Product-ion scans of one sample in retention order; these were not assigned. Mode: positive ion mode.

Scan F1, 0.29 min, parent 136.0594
[136.0587]=466,
[120.0357]=61,
[119.0331]=999,
[109.0486]=49,
[94.0386]=42,
[92.0218]=106

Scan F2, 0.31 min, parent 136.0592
[136.0596]=540,
[120.0365]=72,
[119.0333]=999,
[109.0480]=61,
[94.0356]=23,
[92.0235]=181

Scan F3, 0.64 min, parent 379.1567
[379.1567]=999,
[217.1016]=115

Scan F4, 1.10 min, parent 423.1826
[423.1819]=999,
[261.1292]=101

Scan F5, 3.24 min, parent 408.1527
[209.1110]=798,
[191.1020]=288,
[167.0999]=288,
[163.1089]=228,
[149.0919]=999,
[131.0839]=320

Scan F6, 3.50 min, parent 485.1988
[485.1982]=999,
[335.0931]=42,
[287.0518]=47,
[177.0504]=31

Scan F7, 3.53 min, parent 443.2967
[443.2969]=999,
[288.2003]=49,
[271.1756]=314,
[177.0526]=68,
[175.1171]=389,
[158.0906]=104,
[156.1128]=63,
[133.0935]=49,
[128.1048]=211,
[86.0951]=257

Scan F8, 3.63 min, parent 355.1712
[355.1711]=999,
[353.1552]=421,
[219.0165]=10,
[195.0755]=18,
[191.0995]=9

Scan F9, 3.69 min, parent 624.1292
[622.0291]=999,
[558.0157]=35,
[540.0046]=105,
[477.9880]=44,
[475.9925]=23,
[393.9689]=22,
[272.0619]=84,
[271.0582]=578

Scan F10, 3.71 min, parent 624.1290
[622.0289]=999,
[558.0144]=41,
[540.0056]=115,
[477.9885]=42,
[475.9917]=26,
[393.9698]=20,
[272.0613]=43,
[271.0583]=273

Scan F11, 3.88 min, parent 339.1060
[321.0940]=28,
[287.0533]=27,
[268.0716]=28,
[178.0558]=64,
[177.0528]=999,
[150.0569]=25,
[149.0568]=110,
[146.0284]=90,
[145.0262]=707,
[117.0319]=96

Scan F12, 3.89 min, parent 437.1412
[437.1412]=999,
[395.1631]=57,
[353.1582]=57,
[289.0464]=39,
[178.0553]=26,
[177.0524]=93,
[151.1122]=25,
[145.0257]=59,
[127.0378]=25,
[109.0996]=26

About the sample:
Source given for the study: food metagenome
Mass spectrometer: maXis
Sample: method: C18 reverse phase, positive ESI, maXis Impact HD; material: food; extract: ethanol-water
Title: GFOP - Food - Plate1-26;28
